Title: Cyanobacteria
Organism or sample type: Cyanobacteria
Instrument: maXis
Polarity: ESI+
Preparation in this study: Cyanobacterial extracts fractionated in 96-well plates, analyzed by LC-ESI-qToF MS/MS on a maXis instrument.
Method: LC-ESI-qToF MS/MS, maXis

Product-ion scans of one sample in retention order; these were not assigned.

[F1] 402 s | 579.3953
# dominant, 50-100%
576.4144
# intermediate, 15-50%
97.0421 143.0623 157.0426 199.0910 217.0544 235.1297 241.1256 242.1185 260.0889 315.1867 397.1659 478.7172 478.9175 514.7045 523.7912 577.4008 577.4633

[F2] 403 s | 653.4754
# dominant, 50-100%
177.1138 239.1305 306.1763 325.2455 339.2929 366.2960 378.1424 395.1383 484.3629 525.2264 579.2363 579.9186 598.4461 623.2487 624.2672 637.8366 650.4570 651.4077

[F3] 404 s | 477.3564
# dominant, 50-100%
366.2943 442.2938
# intermediate, 15-50%
142.0644 183.1020 188.0642 199.0902 306.1729 337.1670 370.3321 379.1628 385.1357 391.2085 419.1421 443.2928 444.2059 474.3370 474.3689 475.3247

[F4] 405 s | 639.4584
# dominant, 50-100%
226.9513 293.1360 294.9376 366.2976 491.2039 499.1806 537.2421 564.2085 581.2428 609.2309 637.3494
# intermediate, 15-50%
185.0771 303.2205 464.9636 475.1884 538.2671 624.7627 637.4009

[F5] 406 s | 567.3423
# dominant, 50-100%
421.2383 565.3704
# intermediate, 15-50%
422.2415 479.2442 494.2665
# minor, 0-15%
393.2063 394.2076 407.2234 408.2257 435.2509 436.2606 465.2278 476.2556 480.2471 493.2559 495.2707 496.2724 538.2554

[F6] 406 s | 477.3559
# dominant, 50-100%
366.2998 442.2931
# intermediate, 15-50%
147.0830 156.0760 189.0698 199.0882 199.7760 274.0778 289.1331 337.6713 347.9130 422.2482 443.2947 456.7025 458.7587 474.3461 475.2944 475.3482

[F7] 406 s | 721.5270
# dominant, 50-100%
109.0331 187.0478 190.1027 194.1018 194.1572 222.0787 255.1577 317.0265 344.3258 366.2935 381.2756 385.1805 485.2965 545.3214 554.2141 603.1434 621.0630 716.2617

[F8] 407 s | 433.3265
# dominant, 50-100%
293.1367 366.2998 391.7400 431.3330
# intermediate, 15-50%
135.1166 155.0664 179.1002 186.9715 192.9557 193.0469 226.9505 239.2383 241.0452 243.1351 265.1905 282.1614 318.0334 326.2296

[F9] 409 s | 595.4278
# dominant, 50-100%
174.1656 192.0612 247.1418 251.1054 265.1420 334.2647 346.1445 367.3171 435.2308 443.1247 478.2298 502.2309 504.2263 509.2746 513.7119 526.2488 568.0912 592.5225

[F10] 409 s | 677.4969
# dominant, 50-100%
182.9314 211.0949 235.1136 279.1247 327.0966 349.1810 350.2032 359.1407 396.1162 487.4205 500.5600 548.6303 600.5952 609.3935 615.3585 633.1870 642.2723 674.4581

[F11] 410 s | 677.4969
# dominant, 50-100%
349.1772 350.8892 394.6527 656.8382 675.4632
# intermediate, 15-50%
227.2076 279.1251 302.1963 305.1681 325.9931 394.3207 403.1416 427.2891 497.2699 564.3325 603.5140 623.7894 675.2277

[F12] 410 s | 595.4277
# dominant, 50-100%
137.0577 184.9394 199.1018 201.0577 220.9388 270.2473 276.1146 288.9272 313.1803 313.2648 338.1839 356.9123 386.1837 450.2327 509.1271 538.2543 556.3015 570.2377

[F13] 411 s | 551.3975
# dominant, 50-100%
117.9651 156.0770 184.1017 200.1001 225.1501 243.1203 251.1249 287.1479 345.2356 365.0447 435.2195 453.3504 523.3009 524.2800 547.2390 549.2914 549.3320 549.4164

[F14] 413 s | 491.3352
# dominant, 50-100%
111.0477 154.0575 198.0881 299.1878 331.1514 344.9991 379.1655 488.2217 488.3622 489.3724
# intermediate, 15-50%
145.1001 173.0517 226.9512 231.1069 337.0984 421.2318 427.2049 435.3731

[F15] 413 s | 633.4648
# dominant, 50-100%
631.4316
# intermediate, 15-50%
158.9715 209.1139 211.0781 220.9332 226.9492 305.2519 307.1635 314.1322 314.2839 337.1641 367.3066 492.2928 495.7864 521.2364 594.7833 614.4473 631.5673

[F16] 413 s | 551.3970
# dominant, 50-100%
100.1264 135.0525 142.0577 152.0487 156.0745 176.1382 199.0909 200.9370 240.1139 320.8654 392.0406 421.0930 427.2184 464.6690 475.3243 496.4695 500.2008 516.2556

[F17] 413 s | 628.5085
# dominant, 50-100%
227.2023
# intermediate, 15-50%
123.1362 133.0867 197.0661 220.9326 228.2029 261.2185 288.9259 305.1337 313.2754 395.2939 424.2307 424.8972 495.2022 537.2167 590.7090 615.0146 625.3710

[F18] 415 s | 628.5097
# dominant, 50-100%
227.1985 625.3858
# intermediate, 15-50%
138.8998 277.1742 305.2346 314.2700 315.1807 371.3297 373.1841 389.7472 494.1668 504.2457 539.2344 557.3872 566.8510 581.3401 604.2797 612.7470

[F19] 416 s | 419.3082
# dominant, 50-100%
139.0054 157.0033 164.1107 171.0603 181.0797 199.0882 233.1900 239.1475 249.0734 258.1520 283.2730 320.2635 337.1425 341.1221 348.1704 408.6790 415.2379 416.7518

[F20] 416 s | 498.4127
# dominant, 50-100%
363.3078 495.3311
# intermediate, 15-50%
305.2403 359.2054 433.1881 496.3340
# minor, 0-15%
160.1203 175.1155 261.2188 297.1883 366.3084 390.1560 400.2732 401.2908 438.2045 455.2871 456.2937 496.7005

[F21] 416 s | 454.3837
# dominant, 50-100%
105.0704 119.0852 133.0621 135.0804 177.1172 193.1057 194.1635 203.1859 210.1196 270.0647 315.1937 320.8336 322.7182 343.2239 349.2889 405.2027 431.1529 437.2772

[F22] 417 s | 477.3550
# dominant, 50-100%
171.0649 377.1939 439.3195 457.3288 475.3186
# intermediate, 15-50%
97.1130 127.0376 192.9592 203.0752 307.9629 323.2510 330.2036 337.1635 375.0277 410.3379 440.3156 452.9017 453.1050

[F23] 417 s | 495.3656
# dominant, 50-100%
161.9865 186.0509 279.1389 285.0914 287.2356 288.9164 363.3164 380.7254 385.1703 419.8080 433.2403 451.2583 479.4070 482.8202 492.2613 492.8010 493.2472 493.3077

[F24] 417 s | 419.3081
# dominant, 50-100%
111.0394 132.0768 137.0114 137.0999 180.1026 282.8280 288.1976 293.1392 298.1357 302.1173 309.2143 338.1918 350.8878 363.2072 371.3566 386.2686
# intermediate, 15-50%
275.1603 400.3580

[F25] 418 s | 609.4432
# dominant, 50-100%
607.3807
# minor, 0-15%
115.0398 226.9543 231.0676 243.1142 254.3009 255.1393 271.1545 347.2240 381.3156 393.2709 436.2829 509.2685 524.2665 547.8397 567.3436 577.1365 580.8362

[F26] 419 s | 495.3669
# dominant, 50-100%
127.1474 163.1128 259.1214 271.1188 305.2484 359.2044 393.1091 427.7382 476.3661 486.9124 493.3104
# intermediate, 15-50%
127.0352 229.1539 261.2141 491.3131 492.3370 492.7963 493.1404

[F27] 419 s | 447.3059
# dominant, 50-100%
147.0747 166.0536 167.0372 244.8672 313.1561 325.1641 335.1427 336.1565 347.3167 347.9400 370.3154 391.1035 426.3935 431.2186 438.8344 445.2438 445.3025 445.3470

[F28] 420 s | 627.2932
# dominant, 50-100%
409.1895 410.2044 454.1979 468.2199 494.1884 505.2244 506.2346 540.2283 567.2244 624.3779 625.2681 625.3802
# intermediate, 15-50%
453.1865 467.2141 495.2354 524.2406 549.2030 609.2349

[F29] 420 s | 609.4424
# dominant, 50-100%
607.3804
# intermediate, 15-50%
181.0232 193.0446 227.1280 257.1328 305.1718 316.1703 320.2346 331.2237 335.8389 375.2132 382.2018 480.3698 481.2643 485.2143 491.6746 584.9916 606.4308

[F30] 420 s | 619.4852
# dominant, 50-100%
322.2706
# intermediate, 15-50%
119.0872 185.0803 190.1882 198.0925 262.1410 319.2267 323.2668 413.1032 466.7085 488.0720 500.1891 578.1438 587.4150 616.3721 617.2689 617.3334 617.4550

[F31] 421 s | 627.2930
# dominant, 50-100%
505.2209 506.2318 523.2365 540.2364 541.2377 565.2407 624.3768
# intermediate, 15-50%
390.1762 453.1880 511.1941 525.2160 539.2351 567.2220 609.2343 610.2336 623.3706 624.6895 625.2587

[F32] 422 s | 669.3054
# dominant, 50-100%
582.2487
# intermediate, 15-50%
533.2052 535.2051 536.2042 539.2316 553.2474 565.2974 581.2463 609.2518 665.4366 666.3531 667.4037
# minor, 0-15%
197.0854 253.1342 313.1417 522.1268 524.2324 565.1149

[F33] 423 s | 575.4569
# dominant, 50-100%
143.0744 177.1088 185.0721 192.1414 276.2138 297.2150 304.9143 371.2485 425.3457 515.6673 518.3051 542.7787 557.5195 572.4443 573.3972
# intermediate, 15-50%
288.2105 327.1330 573.5783

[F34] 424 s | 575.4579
# dominant, 50-100%
161.1363 214.9229 220.9596 251.2035 281.1000 346.0010 412.8643 415.8942 437.6675 452.8120 481.1942 503.9678 514.2540 536.9993 560.2462 561.7403 562.3866 573.3689

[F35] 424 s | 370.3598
# dominant, 50-100%
106.0872
# intermediate, 15-50%
90.1080 109.0914 199.1608 245.0818 284.0704 284.1408 309.2785
# minor, 0-15%
113.0190 142.0836 170.8336 193.0307 198.0643 307.2992 334.3125 343.1900 345.2131 368.2130

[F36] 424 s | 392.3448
# dominant, 50-100%
149.0187 360.0204 390.2574
# intermediate, 15-50%
136.0555 138.1268 140.9947 191.1801 210.1162 228.1275 259.1179 269.7242 309.2032 315.1307 367.2680 372.0503 386.1916 389.2704 390.3911

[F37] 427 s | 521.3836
# dominant, 50-100%
519.3298
# intermediate, 15-50%
128.0530 214.0950 239.0970 274.1733 383.1861 404.7051 414.8030 451.9905 470.5589 472.2352 479.2795 491.2901
# minor, 0-15%
180.0978 202.1004 334.6616 458.1711 483.3744

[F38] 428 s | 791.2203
# dominant, 50-100%
667.3953 668.4012 789.4457
# intermediate, 15-50%
133.1122 157.0701 232.0997 293.2691 308.0354 364.2081 365.2037 366.3035 400.0707 409.2169 435.3099 471.2195 659.2674 789.3157 789.5456

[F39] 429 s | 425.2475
# dominant, 50-100%
365.1915 385.1752
# intermediate, 15-50%
156.0344 157.0153 163.1152 191.0396 273.0347 283.0883 287.0359 323.7225 335.2294 350.3113 357.9051 381.1555 397.7418 400.6879 404.0593 423.2641

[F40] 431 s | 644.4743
# dominant, 50-100%
419.2881 431.3229 641.4230
# intermediate, 15-50%
136.0555 249.1104 301.1938 313.2841 412.8479 418.2347 424.2218 473.2563 475.3159 508.8664 532.3610 595.2112 626.4142 641.2898 642.4280

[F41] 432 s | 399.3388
# dominant, 50-100%
397.2045
# intermediate, 15-50%
157.0078 172.9572 185.0774 207.1729 251.2033 252.9979 289.1232 314.2834 329.0575 336.3310 368.2103 369.1235 380.1617 382.3842 383.3576 391.7248 397.4285

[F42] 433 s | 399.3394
# dominant, 50-100%
95.9378 185.0828 213.0250 241.0765 275.0178 286.3116 292.1016 311.2815 317.1367 321.1786 334.9239 340.2581 342.2357 382.2364 389.7286 397.1994 397.2874 397.4780

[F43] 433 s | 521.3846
# dominant, 50-100%
254.1894 427.2766 519.3314
# intermediate, 15-50%
113.0189 143.0887 163.1506 220.1763 418.2632 421.1413 438.2086 452.4942 456.7285 480.4871 489.4748 499.0035 507.2921 515.2876 519.7964

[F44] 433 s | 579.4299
# dominant, 50-100%
421.2312 550.7629 554.2803 576.4183 577.3766 577.4401
# intermediate, 15-50%
109.0893 156.0718 193.0444 222.0908 325.2281 339.1249 378.2437 384.6834 432.2019 551.6740 565.6471 577.3956

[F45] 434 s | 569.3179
# dominant, 50-100%
481.2223 496.2372 541.2792 566.3766 567.2966
# intermediate, 15-50%
189.0510 213.0861 245.1909 267.2397 370.6700 423.2150 455.2628 494.2618 499.7421 518.7402 542.2937 546.4754 567.3494

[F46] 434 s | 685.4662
# dominant, 50-100%
429.1695 497.3100 682.4202 683.2776
# intermediate, 15-50%
161.0909 171.1020 211.0981 239.2259 247.0734 257.1678 319.2667 434.1778 498.3205 505.1570 620.3206 620.4635 682.2680 683.4266

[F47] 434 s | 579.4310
# dominant, 50-100%
568.2314 576.4174 577.4208
# intermediate, 15-50%
109.0270 127.0396 210.1019 226.0825 412.8645 449.2707 465.2112 506.9609 507.2881 521.3041 525.4330 553.2732 554.2484 565.2424 577.3527

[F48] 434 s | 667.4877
# dominant, 50-100%
228.1299 245.1375 246.1441 271.2394 314.2750 483.3626 484.3759 531.2051 532.2237 533.2238 537.2411 542.2784 558.5615 575.2621 580.2396 582.2401 664.4770
# intermediate, 15-50%
457.3031

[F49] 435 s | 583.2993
# dominant, 50-100%
539.2289 568.2260 581.3089
# intermediate, 15-50%
421.2387 479.2389 481.2279 495.2328 509.2126 511.2287 540.2316 541.2375 553.2830 554.2493 569.2249 580.3871
# minor, 0-15%
107.9720 527.2366 565.2503

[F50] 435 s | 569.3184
# dominant, 50-100%
566.3696 567.2970
# intermediate, 15-50%
208.0043 232.1059 237.1166 271.2626 302.1340 357.2694 409.1850 465.2605 493.2638 496.2438 509.2571 540.2528 542.2761 553.4187 566.4473 567.2513

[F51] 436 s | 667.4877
# dominant, 50-100%
154.0770 180.1032 245.1423 246.1403 299.2355 313.0922 313.2929 314.2772 359.2015 483.3687 484.3621 507.3610 521.2282 563.2258 582.2479 603.8090 642.6613 665.4305

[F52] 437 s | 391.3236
# dominant, 50-100%
121.1020 174.0921 195.1256 262.1793 276.1923 280.2830 295.7621 305.9365 320.1415 332.2779 342.3420 351.1834 381.9912 383.2211 389.2538
# intermediate, 15-50%
145.0495 257.0590 366.2426

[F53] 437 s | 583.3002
# dominant, 50-100%
565.2430 568.2281 581.3069
# intermediate, 15-50%
344.9873 423.7505 446.0956 482.2113 494.2650 524.2244 536.9804 539.2227 540.2264 541.2304 547.7966 554.2587 569.2368 580.3885 581.3826

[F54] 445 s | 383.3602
# dominant, 50-100%
211.1486 365.3213
# intermediate, 15-50%
161.1284 182.1090 183.1176 185.1240 197.1307 199.1495 210.1364 213.1588 225.1637 252.1884 253.1912 285.2521 314.8941 366.0106 366.3224 381.3157

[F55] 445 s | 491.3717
# dominant, 50-100%
149.0552 156.0892 218.0732 226.9497 239.2356 255.9731 263.1806 288.9136 289.9292 363.3013 394.2180 396.2197 411.1518 434.3683 444.3157 467.8023 489.3674 489.4485

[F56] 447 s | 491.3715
# dominant, 50-100%
186.0873 198.9642 377.1841 383.1629 449.2409 488.3608 489.3690
# intermediate, 15-50%
123.1140 196.1060 220.9417 264.1388 288.9171 338.1575 376.2919 414.2887 453.2586 489.2962 489.4375

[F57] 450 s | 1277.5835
# dominant, 50-100%
639.2458 640.2473
# intermediate, 15-50%
641.2494
# minor, 0-15%
226.9486 353.2885 552.2347 612.2529 639.1783 639.3822 641.3349 642.3129 786.2851 928.6041 1004.7302 1035.0867 1042.9375 1112.5328 1142.3451

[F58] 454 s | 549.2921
# dominant, 50-100%
433.2016 507.2373 508.2393
# intermediate, 15-50%
133.0663 222.0226 267.0900 337.3138 405.2102 407.2271 419.1842 421.8441 447.7280 461.2009 475.2117 479.2416 507.4984 522.2517 546.3451

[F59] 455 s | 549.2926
# dominant, 50-100%
408.2169 506.2253 507.2383 508.2417
# intermediate, 15-50%
135.0547 149.0941 407.2218 409.2254 433.2023 449.2302 479.2388 490.2326 509.9757 523.2822 529.5048 539.2612 547.3395 547.3754

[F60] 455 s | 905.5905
# dominant, 50-100%
149.0746 161.1060 269.1232 350.8967 364.1173 450.2750 463.0614 549.3912 558.8718 649.8143 729.3323 746.8531 771.4254 810.9550 845.4558 903.1026 903.5031 903.5843

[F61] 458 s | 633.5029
# dominant, 50-100%
158.9662 237.0767 282.2854 313.2717 334.7344 383.1628 388.2353 421.3413 473.2216 480.7007 545.2150 559.3795 564.2422 609.9117 610.4081 611.2048 625.3605 630.3344

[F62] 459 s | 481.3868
# dominant, 50-100%
109.1017 132.8230 139.0731 167.0059 211.1326 222.0966 223.0912 258.1192 285.0368 296.8684 314.1033 353.1289 371.1600 374.3025 406.7250 413.1106 426.7911 478.3375

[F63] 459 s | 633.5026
# dominant, 50-100%
149.0939 211.1094 249.9559 263.1273 281.1397 313.2704 335.1495 335.2576 335.2989 338.2604 497.5596 573.2681 613.4006 631.3179
# intermediate, 15-50%
181.1568 326.2551 355.1510 630.8960

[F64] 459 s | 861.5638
# dominant, 50-100%
158.9687 163.1505 313.2654 325.8060 394.2888 429.2612 438.2375 519.3788 566.4042 581.3530 614.2684 623.9131 701.4546 784.4448 803.4800 825.1939 843.4903 859.1531

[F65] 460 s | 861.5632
# dominant, 50-100%
121.0691 129.0706 245.1065 262.0762 382.6682 463.2837 659.3577 680.2936 709.4035 710.9148 801.7045 802.0313 843.4812 857.8589 858.4333 858.5225 859.5259 859.5831

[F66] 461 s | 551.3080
# dominant, 50-100%
115.9549 235.1290 250.1164 386.3203 443.3261 449.2449 460.2251 462.2307 478.2234 496.2834 511.2527 519.7599 523.2838 533.2563 548.2804 548.4256 549.2768 549.3434

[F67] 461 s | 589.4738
# dominant, 50-100%
146.8863 201.1623 249.1794 255.2246 263.1080 282.2754 312.2089 316.1557 339.2310 357.9014 409.3418 570.4746 581.2720 586.3921
# intermediate, 15-50%
215.1824 265.9723 412.1648 571.4590

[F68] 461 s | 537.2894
# dominant, 50-100%
366.7226 437.2365 509.2536 510.2591 535.2489 535.3567
# intermediate, 15-50%
198.0222 306.2673 350.8367 362.2247 408.2274 410.2326 422.1750 432.2183 450.2108 495.1968 502.8781 510.0000

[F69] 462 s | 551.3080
# dominant, 50-100%
461.2315 523.2687 533.2549 549.3740
# intermediate, 15-50%
258.1385 320.0669 350.0545 435.2103 436.2239 444.1855 450.2452 460.2250 496.2690 522.2319 524.2828 534.2641 548.3600 549.3194

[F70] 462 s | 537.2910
# dominant, 50-100%
409.2417 421.1605 464.2118 508.2082 509.2538 510.2691 535.3223 535.3590
# intermediate, 15-50%
129.9855 219.0734 363.2063 406.1916 437.2626 439.2334 449.4095 453.1844 463.2164 507.2473

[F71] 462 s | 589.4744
# dominant, 50-100%
144.0448 149.0211 168.0104 174.0607 175.0939 242.9121 255.2473 295.2354 298.9464 341.1506 380.1811 417.1814 421.2474 465.2603 480.2776 484.1010 529.2298 587.1779

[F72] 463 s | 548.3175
# dominant, 50-100%
545.3997 546.4025
# intermediate, 15-50%
460.2322 461.2307 461.2753 463.2080 477.2678 507.2346 523.2679 533.2565 534.2473
# minor, 0-15%
234.0836 420.2295 440.1644 486.7183 524.2609 533.3076 536.2432

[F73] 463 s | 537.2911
# dominant, 50-100%
327.2019 407.1758 509.2482 535.3604
# intermediate, 15-50%
141.0489 205.0218 353.1627 394.1783 436.2245 438.2355 447.2775 449.1979 472.2656 481.2556 484.2324 508.2010 510.2590 515.0211

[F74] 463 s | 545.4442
# dominant, 50-100%
130.1126 144.0758 148.9919 156.0742 233.1620 266.1217 270.0901 279.2247 316.1381 378.3326 388.2706 437.3426 444.1603 489.6861 498.2659 503.2664 509.3379 516.5169
